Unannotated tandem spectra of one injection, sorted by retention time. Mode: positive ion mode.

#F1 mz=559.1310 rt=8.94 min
ions = [(223.0627, 6.0), (224.0670, 5.6), (225.0485, 7.5), (226.0399, 4.6), (227.0457, 4.7), (287.0087, 5.0), (288.0110, 3.3), (299.0633, 11.3), (300.0639, 3.5), (301.0611, 6.8), (301.2073, 3.6), (355.0695, 4.8), (356.0650, 2.9), (357.0348, 3.2), (357.0699, 14.4), (358.0639, 4.9), (559.1320, 100.0)]

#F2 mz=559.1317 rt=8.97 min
ions = [(223.0622, 6.1), (224.0598, 2.4), (225.0424, 5.9), (225.0648, 4.4), (226.0446, 2.9), (227.0385, 3.5), (228.0383, 1.6), (283.0554, 1.8), (285.0132, 4.1), (286.0090, 1.6), (287.0082, 3.6), (288.0189, 1.4), (299.0628, 5.8), (300.0648, 3.9), (301.0624, 4.3), (355.0723, 3.5), (356.0704, 4.0), (357.0678, 9.6), (358.0706, 3.0), (559.1318, 100.0)]

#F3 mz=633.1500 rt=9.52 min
ions = [(223.0630, 9.9), (224.0652, 4.0), (225.0605, 9.9), (226.0426, 2.4), (227.0403, 2.1), (285.0080, 4.8), (286.0117, 4.1), (287.0090, 4.7), (299.0631, 7.0), (300.0604, 5.0), (301.0601, 5.3), (355.0696, 12.5), (356.0700, 7.6), (357.0674, 16.7), (358.0674, 5.8), (359.0715, 2.0), (360.0294, 2.1), (361.0265, 5.7), (362.0242, 2.5), (371.1035, 2.8), (373.0996, 4.1), (633.1506, 100.0)]

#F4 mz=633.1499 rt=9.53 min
ions = [(73.0484, 2.1), (91.0578, 2.6), (149.0448, 2.8), (223.0629, 9.9), (224.0659, 3.6), (225.0534, 5.1), (226.0419, 2.9), (227.0394, 2.1), (285.0105, 5.4), (286.0107, 5.0), (287.0092, 5.5), (299.0636, 6.1), (300.0621, 5.1), (301.0599, 8.7), (355.0684, 11.5), (356.0684, 10.7), (357.0690, 17.1), (358.0719, 4.4), (360.0299, 2.2), (361.0286, 5.7), (373.0977, 3.8), (633.1507, 100.0)]

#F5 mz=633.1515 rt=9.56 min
ions = [(73.0451, 3.3), (149.0463, 3.2), (223.0621, 12.7), (224.0654, 7.0), (225.0541, 5.6), (226.0470, 3.3), (268.9877, 3.6), (285.0078, 7.3), (286.0146, 4.4), (287.0105, 7.0), (299.0616, 7.7), (300.0625, 5.3), (301.0612, 11.4), (355.0707, 11.7), (356.0691, 11.2), (357.0697, 14.9), (358.0703, 5.4), (359.0263, 4.3), (361.0307, 5.6), (371.0957, 3.2), (431.0841, 3.7), (633.1492, 100.0)]

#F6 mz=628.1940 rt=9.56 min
ions = [(73.0480, 10.1), (167.0583, 11.6), (223.0633, 37.2), (224.0677, 13.9), (225.0439, 21.2), (268.9783, 7.0), (281.0488, 10.9), (285.0091, 40.6), (286.0135, 13.2), (299.0620, 46.3), (300.0550, 8.3), (301.0582, 9.5), (303.0191, 7.8), (355.0702, 100.0), (356.0681, 26.5), (357.0723, 21.9), (358.0686, 7.9), (359.0276, 19.3), (371.1001, 15.6), (372.0996, 7.5), (429.0875, 9.7), (625.0377, 8.2)]

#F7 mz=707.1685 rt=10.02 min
ions = [(223.0624, 7.3), (224.0650, 3.7), (225.0449, 4.0), (285.0080, 4.5), (286.0106, 3.1), (287.0081, 2.5), (297.0868, 2.0), (299.0596, 9.0), (300.0647, 3.6), (301.0582, 5.2), (355.0706, 11.3), (356.0714, 9.1), (357.0652, 12.3), (358.0669, 4.6), (359.0300, 4.4), (360.0269, 3.8), (361.0240, 4.9), (373.0988, 3.8), (429.0905, 2.2), (430.0941, 2.1), (431.0856, 4.0), (707.1681, 100.0)]

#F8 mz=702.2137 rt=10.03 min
ions = [(149.0450, 9.1), (167.0549, 10.2), (223.0641, 50.0), (224.0639, 8.0), (225.0430, 23.1), (281.0492, 10.9), (285.0094, 34.2), (286.0104, 10.6), (299.0612, 54.6), (300.0620, 14.9), (341.0163, 10.3), (355.0698, 100.0), (356.0699, 41.9), (357.0684, 19.9), (359.0282, 51.0), (360.0284, 14.7), (361.0249, 10.0), (371.1002, 29.7), (372.1010, 12.0), (373.0924, 8.2), (429.0883, 25.4), (430.0893, 9.5)]

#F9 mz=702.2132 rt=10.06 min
ions = [(167.0551, 12.2), (223.0642, 51.8), (225.0448, 13.5), (281.0513, 11.1), (285.0113, 42.6), (286.0102, 11.9), (297.0795, 11.7), (299.0591, 60.2), (300.0657, 9.9), (301.0578, 9.3), (355.0696, 100.0), (356.0686, 35.1), (357.0712, 21.9), (359.0279, 58.4), (360.0287, 17.2), (371.1002, 26.6), (373.0957, 9.6), (429.0871, 14.6), (430.0859, 11.1), (575.5040, 20.6), (576.5059, 15.4), (603.5274, 11.6)]

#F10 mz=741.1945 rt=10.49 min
ions = [(147.0643, 7.6), (149.0444, 27.7), (167.0551, 28.6), (221.0851, 11.7), (225.0437, 22.1), (239.0953, 37.7), (281.0526, 19.8), (285.0094, 13.7), (299.0622, 100.0), (300.0601, 21.2), (301.0623, 13.1), (341.0179, 10.8), (344.9771, 18.6), (355.0708, 22.6), (356.0721, 11.0), (359.0279, 57.4), (360.0290, 22.1), (361.0263, 11.1), (415.0392, 30.1), (416.0336, 11.4), (417.0330, 7.3), (429.0872, 16.6)]

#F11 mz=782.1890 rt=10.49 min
ions = [(184.0736, 70.2), (185.0752, 3.6), (223.0624, 6.6), (225.0563, 4.2), (285.0089, 3.3), (287.0089, 4.7), (299.0627, 10.1), (300.0638, 4.9), (301.0607, 5.3), (355.0724, 13.7), (356.0699, 11.3), (357.0669, 16.0), (358.0684, 8.9), (359.0267, 3.5), (359.0596, 4.9), (360.0283, 6.9), (361.0291, 7.8), (372.1011, 3.7), (373.1032, 4.7), (374.0994, 3.8), (431.0891, 4.1), (782.1876, 100.0)]

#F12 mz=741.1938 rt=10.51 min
ions = [(73.0476, 8.5), (147.0660, 8.0), (149.0452, 30.2), (167.0549, 32.6), (221.0851, 9.3), (225.0427, 19.3), (239.0949, 32.1), (281.0518, 18.1), (285.0063, 12.0), (299.0613, 100.0), (300.0624, 31.5), (301.0585, 14.1), (341.0183, 8.2), (344.9758, 17.4), (355.0699, 20.1), (356.0757, 6.9), (359.0289, 53.1), (360.0289, 20.3), (361.0289, 9.1), (415.0365, 23.5), (416.0388, 12.1), (429.0886, 9.9)]

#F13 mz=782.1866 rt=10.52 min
ions = [(184.0731, 98.7), (223.0661, 11.4), (225.0548, 5.0), (299.0617, 9.0), (300.0629, 5.6), (301.0594, 7.7), (355.0683, 14.1), (356.0727, 11.6), (357.0710, 18.8), (358.0683, 13.3), (359.0289, 5.2), (360.0294, 6.1), (361.0256, 7.4), (362.0248, 4.9), (431.0899, 6.2), (782.1907, 100.0)]

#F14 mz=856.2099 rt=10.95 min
ions = [(223.0643, 11.4), (224.0642, 6.9), (285.0097, 8.6), (287.0098, 7.5), (299.0604, 18.5), (300.0610, 12.9), (301.0608, 12.1), (355.0703, 35.3), (356.0699, 33.5), (357.0683, 37.7), (358.0708, 19.6), (359.0289, 12.3), (359.0608, 8.7), (360.0305, 12.9), (361.0285, 17.2), (362.0275, 7.5), (371.0982, 14.1), (372.0981, 12.2), (373.0997, 20.3), (374.0837, 7.1), (431.0860, 12.5), (856.2082, 100.0)]

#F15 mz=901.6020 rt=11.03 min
ions = [(157.1217, 4.5), (417.2442, 2.6), (475.2803, 2.6), (533.3266, 3.4), (551.5082, 3.9), (577.5139, 4.0), (578.5308, 2.6), (591.3577, 3.9), (604.5479, 2.2), (649.4170, 4.5), (707.4584, 2.9), (901.5959, 100.0)]

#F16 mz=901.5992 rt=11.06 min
ions = [(99.0794, 4.2), (353.1805, 2.7), (533.3260, 4.6), (551.5143, 3.4), (577.5215, 5.3), (578.5253, 3.5), (591.3688, 2.8), (649.4202, 4.3), (707.4648, 2.9), (899.1235, 5.0), (901.5975, 100.0)]

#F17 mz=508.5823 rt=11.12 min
ions = [(254.2460, 16.3), (255.2528, 8.8), (282.2837, 14.5), (299.3008, 5.6), (505.3266, 5.1), (508.5796, 100.0)]

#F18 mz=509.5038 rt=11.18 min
ions = [(226.2147, 16.7), (254.2465, 65.4), (255.2517, 17.4), (271.2761, 11.3), (282.2802, 100.0), (283.2849, 20.9), (299.3012, 17.2), (309.3264, 9.7), (310.3059, 14.1)]

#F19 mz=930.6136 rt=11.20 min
ions = [(345.2281, 2.7), (417.2442, 5.2), (475.2887, 2.9), (533.3306, 2.4), (577.5218, 4.9), (578.5195, 2.2), (591.3707, 3.0), (603.5350, 6.1), (649.4219, 2.9), (650.4329, 2.1), (707.4606, 3.1), (765.5061, 3.0), (881.5656, 2.5), (882.5942, 2.4), (928.1359, 6.8), (928.6554, 2.3), (930.6169, 100.0)]

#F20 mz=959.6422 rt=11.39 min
ions = [(417.2433, 2.6), (475.2902, 2.7), (533.3301, 4.2), (649.4102, 3.7), (707.4584, 4.4), (765.4968, 5.9), (823.5277, 2.9), (957.1764, 4.1), (957.6719, 3.2), (959.6398, 100.0)]

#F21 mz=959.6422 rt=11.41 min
ions = [(99.0794, 2.3), (175.1308, 3.2), (417.2452, 3.2), (475.2902, 2.4), (533.3361, 2.5), (591.3651, 3.4), (707.4570, 6.7), (765.4957, 4.8), (823.5505, 2.9), (881.5823, 3.2), (957.1642, 5.4), (959.6389, 100.0)]

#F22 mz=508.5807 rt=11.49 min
ions = [(507.3350, 6.2), (507.5724, 4.7), (508.5829, 100.0)]

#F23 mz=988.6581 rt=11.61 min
ions = [(283.2635, 11.4), (533.3267, 3.6), (649.4221, 3.4), (707.4645, 4.8), (823.5367, 5.0), (881.5857, 4.3), (986.1769, 4.8), (988.6590, 100.0)]

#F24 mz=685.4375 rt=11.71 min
ions = [(683.4318, 4.1), (685.4351, 100.0)]

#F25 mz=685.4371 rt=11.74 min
ions = [(497.2759, 0.6), (685.4365, 100.0)]

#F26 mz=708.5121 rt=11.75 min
ions = [(439.2033, 11.5), (495.2643, 64.9), (496.2716, 25.8), (497.2679, 4.4), (551.3318, 84.6), (552.3333, 34.3), (553.3359, 6.7), (607.3926, 100.0), (608.3954, 37.8), (609.3960, 9.2), (663.4540, 88.0), (664.4561, 46.5), (665.4561, 12.3)]

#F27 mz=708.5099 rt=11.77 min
ions = [(439.2054, 14.3), (440.2118, 7.8), (495.2652, 77.4), (496.2700, 24.7), (497.2783, 5.1), (551.3285, 100.0), (552.3317, 43.2), (553.3350, 7.4), (607.3918, 94.6), (608.3962, 46.4), (609.3932, 11.6), (663.4543, 96.1), (664.4577, 42.9), (665.4587, 14.4), (708.5056, 4.2)]

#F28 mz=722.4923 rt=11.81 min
ions = [(495.2639, 10.6), (496.2685, 5.4), (551.3298, 16.3), (552.3345, 4.3), (607.3907, 15.5), (608.3942, 7.8), (663.4536, 9.3), (664.4606, 6.6), (685.4363, 100.0), (686.4406, 30.8)]

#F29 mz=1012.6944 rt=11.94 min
ions = [(283.2643, 35.9), (284.2654, 6.4), (612.6590, 5.1), (1010.7207, 5.1), (1012.6942, 100.0)]

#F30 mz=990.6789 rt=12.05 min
ions = [(283.2619, 24.1), (284.2679, 6.6), (988.6498, 9.1), (989.1636, 9.0), (990.6829, 100.0)]

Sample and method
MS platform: maXis
Method: C18 RP-UHPLC, positive mode LC-MS/MS, Bruker maXis Impact
Run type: blank
Dataset: GFOP - Food - Plate22 grain complex
